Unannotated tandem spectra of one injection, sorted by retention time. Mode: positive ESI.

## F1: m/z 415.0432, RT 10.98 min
above 50% of base peak: m/z 172.111
15-50%: m/z 116.048 / 239.966 / 413.325
below 15%: m/z 173.114 / 229.969 / 231.967 / 241.963 / 413.289 / 415.043

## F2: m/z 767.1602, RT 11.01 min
above 50% of base peak: m/z 415.043 / 417.042
15-50%: m/z 358.980 / 416.046 / 471.107 / 765.537
below 15%: m/z 360.977 / 418.044 / 419.039 / 473.106

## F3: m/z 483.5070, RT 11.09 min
above 50% of base peak: m/z 483.507
15-50%: m/z 480.516
below 15%: m/z 133.080 / 177.108 / 256.262 / 283.174 / 318.239 / 366.262 / 481.264 / 481.519

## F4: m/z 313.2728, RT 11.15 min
above 50% of base peak: m/z 256.261
15-50%: m/z 257.264
below 15%: m/z 125.090 / 133.096 / 135.111 / 147.111 / 149.091 / 179.139 / 247.203 / 255.229

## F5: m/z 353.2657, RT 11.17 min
above 50% of base peak: m/z 194.111 / 350.230
15-50%: m/z 135.111 / 164.101 / 165.108 / 204.084 / 210.106 / 222.107 / 234.106 / 236.122

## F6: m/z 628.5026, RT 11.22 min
above 50% of base peak: m/z 318.240
15-50%: m/z 133.080 / 177.108 / 332.219 / 336.251
below 15%: m/z 195.135 / 220.127 / 319.243 / 334.235 / 415.254

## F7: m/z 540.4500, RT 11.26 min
above 50% of base peak: m/z 133.081 / 177.108 / 256.262 / 327.201
15-50%: m/z 210.107 / 239.146 / 257.264 / 282.278 / 283.174 / 318.239

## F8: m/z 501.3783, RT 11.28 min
above 50% of base peak: m/z 268.298 / 501.379
15-50%: m/z 266.283
below 15%: m/z 239.234 / 256.262 / 264.267 / 267.286 / 318.240 / 394.404 / 408.421

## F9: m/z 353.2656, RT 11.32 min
above 50% of base peak: m/z 194.111 / 236.123
15-50%: m/z 206.111 / 222.106 / 234.108 / 248.123 / 262.139 / 276.156 / 304.281 / 350.230

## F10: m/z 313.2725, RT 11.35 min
above 50% of base peak: m/z 247.203 / 255.229 / 256.260
15-50%: m/z 131.079 / 149.091 / 163.107 / 165.123 / 169.118 / 219.170 / 268.299

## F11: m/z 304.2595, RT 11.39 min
above 50% of base peak: m/z 212.234
15-50%: m/z 213.237 / 302.267
below 15%: m/z 133.095 / 214.240 / 220.127 / 255.154 / 268.262 / 301.124 / 301.160

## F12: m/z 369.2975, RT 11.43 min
above 50% of base peak: m/z 369.298
15-50%: m/z 283.262 / 320.255 / 324.325
below 15%: m/z 204.084 / 256.261 / 268.262 / 321.258 / 325.330 / 366.261

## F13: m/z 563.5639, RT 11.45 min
above 50% of base peak: m/z 282.278
15-50%: m/z 247.240 / 265.251 / 283.281
below 15%: m/z 149.128 / 163.143 / 248.243 / 266.254 / 284.291 / 561.399

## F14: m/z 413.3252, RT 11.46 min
above 50% of base peak: m/z 413.325
below 15%: m/z 116.047 / 156.134 / 172.111 / 184.022 / 239.966 / 318.239 / 357.147 / 364.247 / 411.308

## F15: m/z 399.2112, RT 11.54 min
above 50% of base peak: m/z 399.212
15-50%: m/z 243.070
below 15%: m/z 137.076 / 142.118 / 156.134 / 179.124 / 210.089 / 244.075 / 300.141 / 311.293

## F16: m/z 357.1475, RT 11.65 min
above 50% of base peak: m/z 355.282
15-50%: m/z 116.047 / 357.147
below 15%: m/z 137.091 / 239.967 / 278.246 / 296.291 / 313.198 / 354.373 / 354.407

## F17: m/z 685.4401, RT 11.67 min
above 50% of base peak: m/z 685.440
15-50%: m/z 357.147
below 15%: m/z 283.262 / 318.239 / 358.150 / 373.122 / 496.273 / 552.335 / 608.398 / 609.400

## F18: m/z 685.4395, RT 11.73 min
above 50% of base peak: m/z 685.440
15-50%: m/z 357.147
below 15%: m/z 283.262 / 318.240 / 358.151 / 373.121 / 496.272 / 552.335 / 608.399 / 609.402

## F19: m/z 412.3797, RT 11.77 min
above 50% of base peak: m/z 156.134
below 15%: m/z 139.107 / 157.137 / 172.111 / 174.145 / 214.177 / 256.262 / 270.241 / 357.147 / 366.373

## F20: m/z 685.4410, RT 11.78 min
above 50% of base peak: m/z 685.440
below 15%: m/z 357.147 / 358.151 / 373.122 / 495.268 / 496.271 / 552.335 / 553.338 / 608.398 / 609.402

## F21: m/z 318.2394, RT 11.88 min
above 50% of base peak: m/z 315.176 / 318.240
15-50%: m/z 219.171 / 226.213 / 255.230 / 256.260 / 257.265 / 261.129 / 303.140 / 316.180

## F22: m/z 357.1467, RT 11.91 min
above 50% of base peak: m/z 355.282
15-50%: m/z 116.048 / 357.147
below 15%: m/z 142.934 / 163.106 / 239.965 / 313.197 / 354.373 / 355.152 / 355.245

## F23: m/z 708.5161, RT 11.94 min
above 50% of base peak: m/z 551.332 / 607.395
15-50%: m/z 495.268 / 552.335 / 608.398 / 663.458 / 664.461
below 15%: m/z 496.272 / 553.339 / 609.401

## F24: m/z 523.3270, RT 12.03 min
above 50% of base peak: m/z 268.298 / 282.278 / 463.306 / 523.328
15-50%: m/z 220.127 / 357.146 / 365.266 / 506.531 / 520.547 / 521.310

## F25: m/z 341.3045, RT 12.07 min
above 50% of base peak: m/z 121.097 / 135.112 / 155.102 / 161.128 / 163.144 / 219.207 / 240.230 / 283.262 / 284.293 / 296.330

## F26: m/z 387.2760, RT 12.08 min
above 50% of base peak: m/z 385.293
15-50%: m/z 338.342
below 15%: m/z 303.303 / 321.314 / 324.325 / 339.345 / 383.276 / 383.314 / 384.318 / 387.273

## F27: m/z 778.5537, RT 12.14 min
above 50% of base peak: m/z 116.102 / 122.091 / 399.212
15-50%: m/z 318.241 / 336.249 / 357.148 / 400.215 / 551.333 / 607.393 / 608.397

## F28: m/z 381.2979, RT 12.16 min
above 50% of base peak: m/z 144.133
15-50%: m/z 256.262 / 332.219 / 336.251
below 15%: m/z 145.136 / 190.083 / 194.111 / 324.326 / 334.236 / 337.254

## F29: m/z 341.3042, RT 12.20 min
above 50% of base peak: m/z 284.293
15-50%: m/z 121.096 / 135.112 / 149.128 / 161.128 / 163.143 / 240.229 / 283.262 / 285.296 / 296.330

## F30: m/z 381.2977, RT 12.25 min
above 50% of base peak: m/z 144.133 / 332.219 / 336.250
15-50%: m/z 190.082 / 194.111 / 256.261 / 318.239 / 324.325 / 333.222 / 378.225

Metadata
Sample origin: Aspergillus nidulans
Mass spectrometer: impact II
Method: Bruker impact II
Strain: FGSC A4
Medium: AF6
Data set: Aspergillus nidulans FGSC A4 in different media
Tags: Aspergillus nidulans FGSC A4, Aspergillus
MassIVE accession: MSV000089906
